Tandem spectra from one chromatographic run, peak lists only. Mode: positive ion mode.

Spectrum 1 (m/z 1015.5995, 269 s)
208.0590 / 7.0
337.2518 / 8.1
462.2648 / 39.7
463.2687 / 12.4
464.2820 / 100.0
465.2839 / 33.3
466.2861 / 13.3
467.2830 / 4.1
480.2771 / 6.3
482.2893 / 15.1
483.2935 / 4.5
486.2655 / 8.2
498.2855 / 10.3
499.2889 / 3.1
500.3018 / 4.6
504.2724 / 8.9
516.2986 / 16.8
517.3062 / 4.8
522.2849 / 25.0
523.2883 / 13.9
524.2908 / 4.9
965.5115 / 3.8

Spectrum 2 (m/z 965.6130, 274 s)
158.0771 / 10.4
337.2496 / 20.8
338.2542 / 7.3
354.2700 / 7.6
408.3126 / 5.4
412.2809 / 100.0
413.2867 / 24.4
430.2932 / 55.6
431.2944 / 13.4
448.3044 / 20.4
449.3104 / 4.8
464.2822 / 26.3
465.2858 / 13.1
466.3146 / 24.5
467.3138 / 6.9
482.2950 / 4.7
522.2836 / 8.2

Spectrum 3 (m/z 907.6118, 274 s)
100.0703 / 8.0
337.2502 / 18.4
338.2526 / 5.2
354.2776 / 100.0
355.2798 / 26.2
356.2849 / 3.2
372.2879 / 28.5
373.2910 / 6.9
390.2977 / 3.9
408.3094 / 36.6
409.3134 / 10.3
464.2826 / 10.3

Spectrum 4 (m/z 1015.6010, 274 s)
208.0641 / 4.4
337.2506 / 8.0
462.2660 / 41.7
463.2680 / 10.9
464.2814 / 100.0
465.2835 / 35.1
466.2827 / 12.0
480.2786 / 6.5
482.2913 / 18.4
483.2933 / 6.3
486.2693 / 7.2
487.2715 / 3.6
498.2892 / 9.6
500.3054 / 6.0
504.2766 / 10.0
505.2813 / 5.3
516.3001 / 16.3
517.3027 / 4.1
522.2836 / 28.8
523.2884 / 11.5
524.2831 / 4.7
965.5267 / 3.3

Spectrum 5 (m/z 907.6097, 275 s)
100.0701 / 13.3
319.2384 / 3.5
337.2542 / 21.6
338.2484 / 5.0
354.2792 / 100.0
355.2805 / 26.2
356.2737 / 5.2
372.2898 / 36.4
373.2853 / 6.7
390.2957 / 4.6
408.3115 / 27.3
409.3091 / 12.2
464.2217 / 3.4
464.2797 / 15.2
465.2827 / 4.9

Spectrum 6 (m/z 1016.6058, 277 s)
208.0606 / 7.8
337.2517 / 9.6
462.2647 / 48.1
463.2701 / 14.0
464.2805 / 100.0
465.2855 / 31.5
466.2819 / 8.8
480.2766 / 7.8
482.2921 / 19.7
483.2945 / 5.4
486.2639 / 5.0
498.2856 / 11.0
499.2882 / 3.5
500.3019 / 5.8
504.2755 / 6.0
516.2961 / 17.5
517.3041 / 5.6
522.2831 / 22.5
523.2879 / 6.0
524.2881 / 3.4
965.5059 / 4.0

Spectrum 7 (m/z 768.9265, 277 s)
201.1598 / 4.8
208.0609 / 3.5
339.2660 / 4.7
417.3377 / 3.3
462.2773 / 3.9
464.2809 / 100.0
465.2828 / 34.2
466.2799 / 8.4
482.2887 / 15.3
483.3002 / 3.8
486.2660 / 6.1
500.2953 / 3.2
502.2292 / 4.0
503.2374 / 3.0
504.2712 / 8.5
522.2878 / 20.4
523.2897 / 6.6

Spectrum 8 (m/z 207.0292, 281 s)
107.0466 / 6.3
116.0116 / 6.1
133.0105 / 5.7
149.0197 / 7.4
151.0219 / 15.3
155.0115 / 14.0
163.0284 / 7.5
164.9777 / 9.3
169.0325 / 66.3
170.0320 / 20.7
170.9766 / 5.9
171.0118 / 23.2
178.9553 / 6.1
190.9981 / 100.0
191.9984 / 14.4
192.9877 / 13.3
194.9911 / 11.1
196.9656 / 17.7
197.9732 / 6.8
198.9895 / 8.6
199.9887 / 10.9
207.0306 / 34.7

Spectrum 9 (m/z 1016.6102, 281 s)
337.2528 / 4.4
462.2664 / 30.4
463.2664 / 8.4
464.2810 / 100.0
465.2847 / 24.2
466.2809 / 8.2
480.2770 / 14.0
482.2927 / 46.8
483.2967 / 16.0
484.2925 / 4.0
498.2860 / 17.2
499.2869 / 6.4
500.2992 / 24.0
501.3055 / 7.9
504.2822 / 4.0
516.2974 / 45.4
517.3025 / 16.7
518.3000 / 7.9
522.2859 / 35.3
523.2830 / 7.9
999.6114 / 6.3
1000.6160 / 5.0

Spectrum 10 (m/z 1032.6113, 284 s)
399.3251 / 11.9
400.3356 / 3.1
417.3343 / 8.5
418.3329 / 3.4
453.3572 / 3.8
462.2582 / 3.5
464.2819 / 100.0
465.2852 / 30.1
466.2813 / 7.1
482.2927 / 19.2
483.2977 / 4.6
500.3023 / 8.1
501.3066 / 3.5
522.2737 / 3.4

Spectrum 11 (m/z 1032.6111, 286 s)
339.2623 / 3.1
399.3217 / 12.8
417.3355 / 8.8
418.3427 / 3.8
462.2693 / 3.5
464.2809 / 100.0
465.2847 / 25.0
466.2822 / 7.1
475.3370 / 4.9
482.2911 / 16.1
483.2997 / 7.4
500.3022 / 7.3
522.2802 / 3.1

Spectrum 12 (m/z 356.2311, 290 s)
103.0500 / 5.1
105.0653 / 42.2
106.0708 / 3.5
133.0606 / 39.1
134.0641 / 3.8
139.0703 / 7.5
140.0781 / 4.0
182.1267 / 100.0
183.1294 / 7.8
219.1745 / 4.1
227.1101 / 4.7
240.1078 / 5.1
253.1187 / 12.0
254.1307 / 6.9
268.1817 / 8.6
296.1740 / 90.4
297.1775 / 20.1

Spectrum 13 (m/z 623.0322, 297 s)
269.9316 / 4.2
287.9475 / 4.2
289.9458 / 7.3
290.9240 / 4.8
291.9359 / 4.5
331.9541 / 12.5
351.9608 / 8.4
353.9516 / 4.6
393.9698 / 21.7
395.9674 / 4.4
413.9729 / 14.2
415.9717 / 14.8
455.9882 / 18.3
457.9827 / 6.6
475.9930 / 28.7
477.9892 / 39.8
478.9720 / 4.1
540.0063 / 98.5
541.0087 / 12.9
558.0160 / 34.2
559.0093 / 4.0
623.0323 / 100.0

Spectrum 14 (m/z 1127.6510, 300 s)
236.0578 / 4.3
500.2800 / 4.0
502.2974 / 75.7
503.2999 / 23.8
504.3033 / 8.7
518.2926 / 7.6
519.2979 / 4.0
520.3073 / 100.0
521.3096 / 35.1
522.3118 / 12.0
536.3040 / 56.1
537.3061 / 18.5
538.3190 / 42.4
539.3221 / 13.0
540.3194 / 5.8
542.2861 / 3.2
554.3184 / 4.6
556.3293 / 14.2
557.3291 / 4.2
560.3042 / 6.4
578.3154 / 6.9

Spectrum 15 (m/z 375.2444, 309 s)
101.9967 / 3.9
102.0329 / 69.4
104.0350 / 3.7
107.0764 / 4.1
147.1138 / 6.1
159.1117 / 4.2
161.1302 / 9.3
175.1440 / 4.2
177.1245 / 5.0
187.1481 / 4.1
189.1228 / 3.7
201.1643 / 7.3
212.1996 / 4.2
215.1761 / 6.5
221.1068 / 11.1
244.1727 / 24.2
246.1816 / 4.4
255.2072 / 3.7
321.2559 / 5.7
339.2629 / 5.3
373.2259 / 10.2
375.2432 / 100.0

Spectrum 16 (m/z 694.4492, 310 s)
110.0010 / 5.0
110.0661 / 37.7
138.0630 / 7.0
145.1003 / 5.8
164.0839 / 4.4
173.1317 / 4.7
209.1011 / 5.9
217.0346 / 7.0
227.1129 / 100.0
228.0664 / 4.9
228.1139 / 9.2
258.1196 / 4.3
305.1088 / 4.8
323.2682 / 8.2
351.2590 / 6.4
369.2585 / 7.0
443.1496 / 5.4
452.2877 / 4.3
559.4105 / 4.3
605.4056 / 8.2
691.3276 / 6.7
694.4515 / 18.1

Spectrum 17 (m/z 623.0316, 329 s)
217.0301 / 13.1
287.9441 / 5.5
289.9432 / 5.9
290.9237 / 4.3
331.9524 / 12.1
351.9594 / 9.8
353.9503 / 5.0
373.9557 / 4.5
393.9723 / 23.2
413.9732 / 14.7
415.9732 / 12.4
444.3485 / 5.4
455.9861 / 23.5
457.9812 / 7.5
475.9897 / 19.3
477.9894 / 43.1
478.9766 / 6.9
540.0050 / 100.0
541.0108 / 9.7
558.0164 / 34.4
559.0164 / 5.3
623.0337 / 99.1

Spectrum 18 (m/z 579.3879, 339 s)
109.0968 / 13.5
135.1125 / 16.9
141.0143 / 35.3
147.1123 / 14.8
161.1287 / 19.5
163.1463 / 15.8
175.1451 / 14.3
187.1459 / 16.1
189.1615 / 18.9
191.1782 / 15.6
201.1616 / 23.4
203.1740 / 22.8
213.1587 / 14.4
215.1755 / 32.7
229.1946 / 13.4
255.2074 / 26.0
257.2239 / 16.2
283.2404 / 17.3
285.2552 / 13.1
367.3319 / 100.0
368.3385 / 20.9
385.3448 / 33.0

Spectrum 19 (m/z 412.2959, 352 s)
105.0632 / 27.5
106.0680 / 4.3
107.0770 / 4.7
133.0588 / 25.3
135.1129 / 3.9
166.1536 / 5.9
168.1765 / 5.1
184.0596 / 5.2
211.1462 / 3.7
238.1879 / 100.0
239.1881 / 8.5
240.1121 / 7.4
250.1925 / 3.6
280.2408 / 3.4
325.2420 / 3.8
352.2365 / 99.7
353.2378 / 17.4
354.2365 / 3.4
370.2679 / 3.1
380.2617 / 4.3
393.3417 / 3.4
395.2831 / 3.1

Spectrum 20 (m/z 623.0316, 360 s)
245.9326 / 4.6
269.9384 / 8.2
287.9526 / 4.6
289.9409 / 5.9
291.9354 / 7.1
331.9499 / 12.9
333.9461 / 5.2
351.9582 / 6.0
353.9590 / 5.8
373.9633 / 6.1
393.9698 / 23.6
395.9724 / 5.2
413.9773 / 13.4
415.9695 / 13.7
455.9866 / 22.5
457.9867 / 7.2
475.9940 / 22.2
477.9893 / 38.9
540.0055 / 100.0
541.0053 / 11.9
558.0150 / 30.2
623.0322 / 88.0

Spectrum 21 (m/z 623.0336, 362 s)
287.9490 / 6.5
289.9437 / 6.9
290.9240 / 5.4
291.9394 / 5.0
329.9569 / 5.0
331.9514 / 11.0
351.9555 / 6.9
353.9538 / 5.7
393.9702 / 21.3
395.9682 / 4.9
413.9770 / 12.2
415.9680 / 12.4
455.9879 / 19.3
457.9868 / 7.5
475.9911 / 21.9
477.9884 / 47.3
478.9760 / 7.3
540.0074 / 100.0
541.0114 / 14.0
558.0159 / 33.7
559.0248 / 4.6
623.0297 / 99.7

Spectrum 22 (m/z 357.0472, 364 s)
210.0865 / 4.4
227.1138 / 8.0
241.1294 / 6.3
255.1206 / 4.8
256.1082 / 5.3
266.9947 / 4.2
268.9630 / 11.3
285.0086 / 18.6
285.9988 / 5.8
287.1327 / 8.8
303.0027 / 4.7
304.0172 / 5.4
324.3345 / 5.8
324.9814 / 22.9
325.9904 / 6.9
341.0198 / 5.1
342.0204 / 4.7
342.9962 / 100.0
343.9944 / 22.0
344.9568 / 4.9
344.9961 / 16.2
345.9833 / 4.3

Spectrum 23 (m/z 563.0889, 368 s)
137.0535 / 4.7
140.0661 / 3.9
142.9281 / 5.1
147.1113 / 4.5
147.9998 / 7.7
159.1146 / 4.1
161.1198 / 4.3
184.0696 / 7.6
190.9553 / 4.3
195.0271 / 4.5
215.1805 / 3.7
233.0904 / 5.1
389.3414 / 4.5
425.3362 / 4.1
475.2039 / 6.7
528.3187 / 6.3
547.4176 / 5.7
560.2330 / 6.9
560.2695 / 9.1
561.2337 / 7.7
561.2752 / 9.3
563.0865 / 100.0

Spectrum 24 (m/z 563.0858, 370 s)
132.0928 / 5.5
141.0170 / 6.1
147.1019 / 5.7
147.9962 / 10.2
173.1168 / 6.9
175.0966 / 7.1
181.0983 / 5.2
190.9667 / 4.8
196.0732 / 5.9
214.1650 / 5.2
229.1889 / 5.4
289.1864 / 6.1
371.1439 / 5.1
475.2093 / 5.8
528.3003 / 18.0
544.3644 / 5.7
560.2654 / 16.9
560.4177 / 5.0
561.2361 / 9.0
561.2706 / 6.2
561.3198 / 4.9
563.0890 / 100.0

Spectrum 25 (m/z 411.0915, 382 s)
105.0306 / 1.9
135.1127 / 3.2
149.0926 / 2.3
159.1101 / 3.3
165.0835 / 2.0
167.0215 / 2.0
169.0465 / 2.3
169.0851 / 2.0
184.0703 / 3.7
213.1513 / 3.9
217.0336 / 2.1
223.0384 / 3.0
225.0550 / 3.0
226.0407 / 3.2
227.0362 / 6.3
281.2624 / 1.9
296.2665 / 2.4
299.0558 / 3.6
300.0579 / 2.3
348.3001 / 3.1
371.2626 / 1.9
411.0919 / 100.0

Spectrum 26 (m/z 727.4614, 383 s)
120.0794 / 0.8
184.0292 / 0.6
184.0656 / 1.5
411.0840 / 1.6
412.0516 / 0.6
412.0933 / 0.9
413.0966 / 1.0
725.4168 / 0.6
727.4589 / 100.0

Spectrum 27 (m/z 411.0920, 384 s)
167.0511 / 1.0
209.0251 / 0.8
223.0605 / 1.8
224.0600 / 2.1
225.0435 / 3.9
226.0079 / 0.8
226.0395 / 2.9
226.0756 / 1.5
227.0385 / 4.3
228.0462 / 2.0
283.0484 / 0.9
300.0635 / 1.2
301.0610 / 3.2
302.0623 / 1.2
303.0541 / 1.9
305.2926 / 1.3
376.3273 / 13.6
377.3335 / 7.3
378.3396 / 1.7
408.3603 / 2.8
409.3442 / 1.8
411.0916 / 100.0

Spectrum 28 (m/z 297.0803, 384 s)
207.0296 / 3.5
225.0415 / 37.2
226.0421 / 6.6
227.0232 / 6.6
247.0067 / 3.2
248.9866 / 5.5
265.0198 / 13.3
266.0149 / 4.7
266.9975 / 50.3
267.9969 / 10.9
268.9966 / 6.0
281.0501 / 16.8
282.0509 / 4.5
283.0286 / 100.0
284.0298 / 27.7
285.0228 / 13.8

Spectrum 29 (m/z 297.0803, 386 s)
225.0417 / 32.4
226.0421 / 8.7
227.0232 / 6.0
247.0117 / 4.1
248.9826 / 3.2
265.0194 / 12.5
266.0212 / 6.4
266.9967 / 53.4
267.9966 / 12.8
268.9932 / 11.1
281.0544 / 12.4
282.0564 / 6.4
283.0275 / 100.0
284.0304 / 24.9
285.0218 / 13.5

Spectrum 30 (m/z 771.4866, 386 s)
184.0684 / 1.6
771.4869 / 100.0

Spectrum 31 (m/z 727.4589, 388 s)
184.0734 / 0.7
375.2523 / 1.0
727.4585 / 100.0

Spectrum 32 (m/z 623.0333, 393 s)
184.0701 / 5.1
204.9728 / 5.5
239.0106 / 6.0
289.9416 / 9.0
290.9256 / 4.9
291.9399 / 5.5
309.9463 / 5.0
331.9575 / 11.1
351.9604 / 7.6
353.9498 / 6.4
393.9701 / 24.0
413.9759 / 15.2
415.9672 / 16.1
455.9868 / 24.0
457.9906 / 7.2
475.9964 / 22.2
477.9861 / 35.6
478.9771 / 8.0
540.0063 / 100.0
541.0070 / 15.2
558.0165 / 33.2
623.0312 / 82.5

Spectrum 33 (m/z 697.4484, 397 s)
121.0645 / 0.7
122.0619 / 0.9
176.0046 / 0.7
183.1656 / 0.7
184.0695 / 6.2
185.0692 / 1.1
214.0080 / 0.7
244.1217 / 0.7
258.1134 / 0.7
299.0624 / 0.8
371.1861 / 0.8
375.2513 / 0.7
387.2008 / 0.9
390.3270 / 0.8
417.3716 / 0.7
486.2670 / 0.8
517.1744 / 0.7
560.2601 / 0.7
597.3433 / 1.1
657.3405 / 0.8
695.4448 / 1.5
697.4492 / 100.0

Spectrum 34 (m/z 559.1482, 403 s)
95.0059 / 3.4
150.0875 / 3.9
159.1159 / 3.9
165.0844 / 4.8
167.0381 / 3.6
184.0696 / 11.7
195.0026 / 11.8
225.0426 / 4.3
226.0488 / 4.5
228.0381 / 3.5
250.0435 / 9.0
261.2050 / 3.7
299.0595 / 5.2
305.2542 / 5.3
306.3188 / 12.7
365.2963 / 4.3
367.3349 / 9.5
411.0753 / 5.5
468.6516 / 3.9
500.3039 / 5.7
557.1706 / 13.0
559.1465 / 100.0

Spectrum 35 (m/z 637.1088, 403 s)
141.0195 / 4.0
149.1337 / 1.9
159.1135 / 2.9
163.0625 / 2.0
167.0550 / 3.6
181.9765 / 2.0
183.0532 / 4.0
184.0681 / 9.2
217.1550 / 1.9
298.0906 / 2.0
307.1821 / 3.1
309.2009 / 7.6
310.1793 / 3.7
341.2966 / 2.0
349.0643 / 2.1
367.3268 / 2.2
463.3104 / 3.1
481.3416 / 2.7
509.2479 / 2.9
621.1189 / 2.1
635.2900 / 2.1
637.1110 / 100.0

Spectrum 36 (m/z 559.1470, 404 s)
95.0840 / 16.8
132.9868 / 13.9
142.9452 / 11.8
145.0655 / 12.7
158.0005 / 13.9
166.0862 / 15.5
185.1285 / 13.4
195.0040 / 46.7
223.0593 / 14.7
225.0358 / 27.3
226.0576 / 16.0
250.0412 / 49.3
299.0467 / 16.3
300.0628 / 28.1
306.3110 / 46.4
309.2113 / 15.2
346.3146 / 14.2
385.3456 / 12.3
500.2773 / 11.9
557.1646 / 29.2
557.3660 / 14.9
559.1478 / 100.0

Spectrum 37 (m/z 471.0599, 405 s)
102.0244 / 73.9
106.0635 / 19.5
117.0676 / 21.4
121.0598 / 31.4
135.1082 / 17.7
162.0636 / 24.3
167.0584 / 22.9
184.0656 / 21.1
205.1400 / 20.6
221.0826 / 28.2
221.1157 / 30.1
231.0995 / 18.5
261.1166 / 17.9
326.9610 / 23.7
328.9641 / 22.7
344.9654 / 100.0
345.9676 / 19.8
346.9728 / 32.2
347.9510 / 18.7
418.0529 / 18.5
469.4011 / 29.8
471.0641 / 90.2

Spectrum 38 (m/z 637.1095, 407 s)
107.0733 / 4.3
109.0991 / 4.0
126.0202 / 4.1
137.0424 / 4.0
149.0350 / 4.0
161.1119 / 3.6
167.0485 / 5.1
184.0736 / 13.1
185.0681 / 4.7
189.0766 / 3.6
201.1639 / 4.0
305.2563 / 4.2
309.1884 / 5.8
311.2548 / 4.1
313.2394 / 4.2
344.9692 / 5.4
349.0594 / 3.7
351.2368 / 10.9
455.3305 / 4.0
622.4101 / 5.3
635.3693 / 5.7
637.1068 / 100.0

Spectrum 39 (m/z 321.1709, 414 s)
190.9992 / 3.4
193.0142 / 12.4
194.0165 / 3.1
209.0100 / 7.0
211.0250 / 75.0
211.9793 / 4.3
212.0255 / 17.0
213.0200 / 11.9
224.9913 / 4.5
225.0400 / 80.0
226.0446 / 16.9
227.0200 / 100.0
228.0209 / 16.6
228.9754 / 5.6
229.0133 / 13.6
245.0308 / 12.1
246.0275 / 3.6
247.0094 / 6.8

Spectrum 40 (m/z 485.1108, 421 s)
167.0537 / 0.7
223.0609 / 1.7
224.0637 / 0.7
225.0506 / 3.2
226.0458 / 1.9
227.0360 / 2.1
228.0327 / 0.5
229.0172 / 0.6
229.0388 / 0.5
263.0431 / 0.8
281.0472 / 0.5
283.0413 / 0.8
285.0089 / 0.5
299.0596 / 1.4
300.0584 / 1.7
301.0175 / 0.5
301.0597 / 3.1
302.0594 / 1.2
319.1000 / 0.9
375.1731 / 1.9
485.1102 / 100.0

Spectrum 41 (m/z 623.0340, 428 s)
125.9859 / 4.4
248.9805 / 4.0
287.9479 / 5.5
289.9406 / 8.9
309.9485 / 4.6
331.9523 / 9.2
333.9519 / 4.3
351.9538 / 7.1
391.9731 / 5.2
393.9714 / 25.9
413.9767 / 15.7
415.9717 / 10.5
455.9862 / 23.2
457.9795 / 7.9
475.9930 / 22.8
477.9886 / 35.1
478.9758 / 5.0
540.0065 / 93.0
541.0107 / 14.6
558.0162 / 24.5
559.0150 / 5.0
623.0339 / 100.0

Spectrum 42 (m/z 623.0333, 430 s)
269.9332 / 7.1
289.9315 / 5.3
290.9272 / 5.1
291.9377 / 6.0
329.9576 / 8.0
331.9522 / 15.0
351.9586 / 13.6
353.9550 / 5.9
393.9651 / 20.2
411.9832 / 5.3
413.9775 / 17.3
415.9736 / 19.2
455.9864 / 18.0
457.9834 / 5.4
475.9920 / 21.0
477.9879 / 43.0
540.0050 / 100.0
541.0037 / 10.7
558.0154 / 33.9
559.0219 / 6.4
621.0991 / 5.3
623.0313 / 95.7

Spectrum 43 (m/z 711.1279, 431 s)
137.0554 / 2.1
349.2057 / 1.2
353.2645 / 17.1
354.2696 / 3.7
379.2800 / 37.5
380.2840 / 11.6
381.2840 / 1.7
417.3702 / 3.4
418.3727 / 1.8
527.3743 / 2.3
651.3516 / 2.0
652.3650 / 1.5
711.1281 / 100.0

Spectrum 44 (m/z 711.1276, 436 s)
137.0551 / 10.8
146.9770 / 2.6
184.0740 / 8.7
187.0861 / 2.6
190.0461 / 2.4
299.0163 / 2.6
299.0669 / 3.3
341.2958 / 2.5
353.2746 / 7.2
354.2663 / 3.2
369.2107 / 2.7
379.2330 / 3.1
379.2782 / 16.0
380.2781 / 6.4
386.2802 / 2.6
417.3141 / 2.5
417.3716 / 13.0
418.3439 / 2.4
418.3833 / 4.2
427.1611 / 2.7
651.3668 / 2.9
711.1175 / 100.0

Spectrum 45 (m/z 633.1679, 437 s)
123.0782 / 3.8
137.0954 / 3.5
189.1295 / 4.0
201.1558 / 3.4
223.0455 / 4.6
225.0565 / 3.9
237.1891 / 3.5
283.0871 / 4.0
284.9990 / 3.8
291.2369 / 3.7
299.0639 / 3.9
300.0535 / 8.0
301.1354 / 4.9
317.1063 / 3.8
353.2780 / 3.7
379.2531 / 7.5
465.1212 / 3.5
466.0927 / 3.5
487.1056 / 3.7
630.2698 / 5.0
631.1933 / 25.7
633.1700 / 100.0

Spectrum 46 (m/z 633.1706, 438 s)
131.0515 / 1.9
152.0747 / 1.6
169.0414 / 2.3
184.0394 / 2.1
223.0616 / 2.3
224.0601 / 1.7
225.0468 / 6.7
226.0468 / 1.6
227.0297 / 2.2
241.0940 / 1.8
283.1067 / 1.7
299.0522 / 3.6
300.0576 / 4.9
301.0581 / 2.5
307.2173 / 4.7
349.0632 / 2.0
357.0684 / 2.6
359.0342 / 1.7
465.1518 / 1.8
467.1285 / 2.0
631.1790 / 15.9
633.1682 / 100.0

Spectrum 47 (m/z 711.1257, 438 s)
184.0736 / 3.6
188.8938 / 2.1
234.1938 / 1.9
287.1342 / 1.9
301.0328 / 2.9
344.9627 / 1.9
349.2022 / 2.1
350.2068 / 2.8
353.2695 / 5.4
357.0626 / 2.1
357.2054 / 2.6
359.0113 / 2.1
373.0909 / 2.0
375.2137 / 2.3
379.2532 / 4.5
379.2871 / 7.8
387.2672 / 1.9
418.9844 / 2.0
486.1155 / 2.5
653.3876 / 2.1
693.1093 / 1.9
711.1306 / 100.0

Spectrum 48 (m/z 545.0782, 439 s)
104.1056 / 5.9
132.0383 / 7.5
132.0608 / 4.6
147.1175 / 4.0
149.0734 / 8.5
161.1353 / 4.3
167.0526 / 6.2
184.0712 / 13.1
187.1457 / 6.8
336.2353 / 4.3
360.0278 / 3.8
369.3462 / 3.9
400.9789 / 3.8
418.9896 / 7.0
420.9921 / 7.9
421.9842 / 5.7
422.9574 / 4.4
485.1132 / 6.9
487.2812 / 3.9
528.3514 / 7.4
543.1167 / 7.0
545.0805 / 100.0

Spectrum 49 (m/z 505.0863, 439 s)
149.0401 / 9.3
167.0513 / 74.8
168.0542 / 8.8
169.0497 / 4.8
184.0711 / 5.8
225.0437 / 4.2
299.0577 / 4.9
344.9785 / 4.2
400.9829 / 23.5
401.9869 / 10.0
402.9622 / 22.9
403.9649 / 6.9
404.9651 / 5.7
418.9911 / 100.0
419.9926 / 36.0
420.9965 / 32.6
421.9959 / 4.1
502.3913 / 3.5

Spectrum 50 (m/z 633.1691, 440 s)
109.0638 / 1.9
117.9978 / 1.8
180.0835 / 1.6
184.0727 / 2.9
223.0602 / 5.4
225.0361 / 4.8
226.0209 / 2.0
271.1806 / 2.0
285.0042 / 1.9
285.9991 / 1.8
299.0611 / 4.7
300.0622 / 4.0
302.0548 / 2.5
307.2115 / 2.4
355.0706 / 5.2
356.0555 / 3.2
359.0281 / 2.0
480.0516 / 1.7
575.3192 / 2.0
631.1115 / 1.9
631.1924 / 2.5
633.1692 / 100.0

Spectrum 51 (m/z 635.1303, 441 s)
196.0925 / 3.0
215.0611 / 2.1
225.0371 / 2.1
266.9959 / 2.1
273.0504 / 1.9
274.0923 / 2.4
277.1148 / 2.0
307.2269 / 2.3
325.2234 / 1.9
337.0927 / 2.0
337.2036 / 3.1
340.0287 / 1.9
485.0956 / 2.1
633.0779 / 8.1
633.1666 / 30.0
635.1329 / 100.0

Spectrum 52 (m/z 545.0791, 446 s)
119.0826 / 3.8
141.0161 / 4.1
149.0715 / 5.2
155.0160 / 3.6
184.0264 / 5.2
184.0639 / 9.1
190.0933 / 4.4
210.0224 / 3.9
226.0432 / 8.2
238.0926 / 3.8
244.1112 / 3.5
245.1622 / 4.2
342.2934 / 3.6
416.0316 / 6.6
419.0004 / 4.0
420.9966 / 9.6
461.2627 / 3.6
487.2705 / 7.3
542.4248 / 4.3
545.0738 / 100.0

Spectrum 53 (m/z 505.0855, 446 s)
149.0424 / 17.5
167.0508 / 69.1
168.0563 / 9.2
169.0484 / 8.5
182.1240 / 4.3
184.0719 / 4.1
225.0383 / 6.7
299.0604 / 5.3
300.0535 / 3.2
326.9633 / 4.0
344.9793 / 7.0
400.9867 / 24.5
401.9327 / 3.3
401.9848 / 12.2
402.9711 / 24.9
403.9621 / 8.4
404.9254 / 3.4
404.9554 / 3.7
418.9938 / 100.0
419.9954 / 42.9
420.9925 / 26.0
421.9962 / 5.6

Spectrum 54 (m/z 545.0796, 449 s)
114.0541 / 2.0
129.0521 / 2.6
132.9695 / 2.1
173.1205 / 2.7
184.0667 / 2.4
223.0588 / 2.6
232.1176 / 2.3
245.1095 / 2.1
269.2483 / 2.3
310.3717 / 2.1
393.3924 / 2.4
420.9987 / 2.5
422.9940 / 3.2
461.2640 / 2.6
485.0740 / 3.5
486.2969 / 2.8
487.2755 / 2.4
488.2827 / 2.4
527.2432 / 2.4
533.1725 / 2.0
543.3858 / 2.5
545.0760 / 100.0

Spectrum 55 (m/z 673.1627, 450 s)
109.0941 / 5.0
157.1001 / 5.4
167.0078 / 4.9
167.0526 / 8.4
184.0741 / 14.8
194.1126 / 4.8
223.0674 / 5.6
225.0416 / 6.9
299.0461 / 4.8
339.2831 / 4.8
344.9757 / 6.4
345.1606 / 4.9
349.0608 / 6.9
359.1080 / 5.0
360.0009 / 5.1
397.3167 / 4.9
415.0422 / 5.7
419.0048 / 6.4
544.2861 / 5.4
673.1682 / 100.0

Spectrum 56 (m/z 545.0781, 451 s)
104.1043 / 5.9
123.1127 / 4.4
134.9919 / 3.6
135.1019 / 4.3
163.1500 / 3.9
170.0665 / 4.4
184.0744 / 6.3
203.1739 / 6.3
213.1217 / 3.6
256.1047 / 4.1
256.2581 / 3.6
341.3172 / 3.8
420.9911 / 8.0
482.3991 / 3.9
487.2658 / 3.7
505.3824 / 3.8
543.1269 / 4.2
543.4429 / 3.5
545.0790 / 100.0

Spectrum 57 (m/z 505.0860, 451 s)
149.0408 / 11.4
167.0513 / 52.5
168.0523 / 8.3
169.0495 / 5.9
184.0682 / 3.5
225.0407 / 6.1
344.9760 / 6.3
400.9854 / 28.8
401.9847 / 7.6
402.9634 / 18.0
403.9664 / 9.5
404.9588 / 6.0
418.9915 / 100.0
419.9947 / 36.0
420.9891 / 24.6
421.9851 / 6.9
472.4150 / 3.4

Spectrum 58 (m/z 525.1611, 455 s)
147.9984 / 12.3
167.0479 / 22.2
184.0701 / 47.2
223.0660 / 17.6
225.0336 / 32.0
227.0409 / 12.0
299.0586 / 23.3
300.0522 / 9.9
302.0535 / 11.0
337.0731 / 36.5
338.0798 / 17.3
359.0284 / 17.4
401.9830 / 15.2
411.0929 / 22.0
412.0867 / 12.9
418.9969 / 21.0
419.9875 / 21.5
483.0208 / 9.1
483.1103 / 100.0
484.1092 / 31.7
485.1157 / 14.6
525.1646 / 90.9

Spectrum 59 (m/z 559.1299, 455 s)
223.0613 / 1.1
224.0612 / 0.6
225.0434 / 1.2
226.0402 / 0.7
227.0394 / 1.1
286.0095 / 0.5
287.0054 / 0.8
299.0597 / 1.0
300.0607 / 0.7
301.0580 / 1.3
356.0694 / 0.7
357.0654 / 1.4
358.0663 / 0.7
559.1296 / 100.0

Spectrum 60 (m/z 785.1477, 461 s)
146.9783 / 3.3
184.0701 / 100.0
185.0732 / 5.2
785.1467 / 20.7

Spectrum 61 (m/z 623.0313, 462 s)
125.9906 / 5.9
204.9736 / 6.2
287.9490 / 5.9
291.9345 / 6.8
331.9559 / 14.4
351.9596 / 9.6
353.9560 / 12.7
373.9684 / 7.6
393.9707 / 22.7
395.9633 / 6.5
413.9768 / 12.2
415.9705 / 21.5
455.9859 / 25.4
457.9815 / 6.2
475.9940 / 27.3
477.9873 / 41.7
540.0040 / 100.0
541.0008 / 9.5
558.0186 / 28.6
559.1348 / 11.6
621.0914 / 7.5
623.0325 / 89.7

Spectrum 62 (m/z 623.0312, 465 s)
248.9761 / 5.7
269.9343 / 6.1
289.9421 / 12.5
291.9349 / 5.4
311.9437 / 8.1
331.9488 / 7.9
351.9579 / 13.9
353.9601 / 5.6
393.9688 / 27.7
413.9786 / 12.1
415.9714 / 15.6
455.9863 / 23.7
475.9965 / 24.2
477.9870 / 45.2
540.0056 / 100.0
541.0132 / 17.0
558.0153 / 36.2
559.0202 / 7.6
559.1208 / 6.8
620.1006 / 11.0
621.0962 / 13.4
623.0328 / 89.7

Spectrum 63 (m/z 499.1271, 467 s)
104.0904 / 3.3
147.0736 / 3.4
147.1026 / 3.7
158.9411 / 4.6
175.1503 / 4.9
184.0682 / 17.2
189.1543 / 3.4
211.1475 / 3.4
215.1770 / 3.4
216.1831 / 3.9
225.0493 / 4.2
237.0554 / 4.7
238.0789 / 6.0
239.0689 / 7.7
240.0624 / 3.3
299.0612 / 3.6
311.2911 / 4.0
361.0286 / 3.8
464.2734 / 4.5
465.2940 / 3.3
496.4323 / 3.2
499.1270 / 100.0

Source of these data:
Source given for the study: animalia
Instrument: maXis
Preparation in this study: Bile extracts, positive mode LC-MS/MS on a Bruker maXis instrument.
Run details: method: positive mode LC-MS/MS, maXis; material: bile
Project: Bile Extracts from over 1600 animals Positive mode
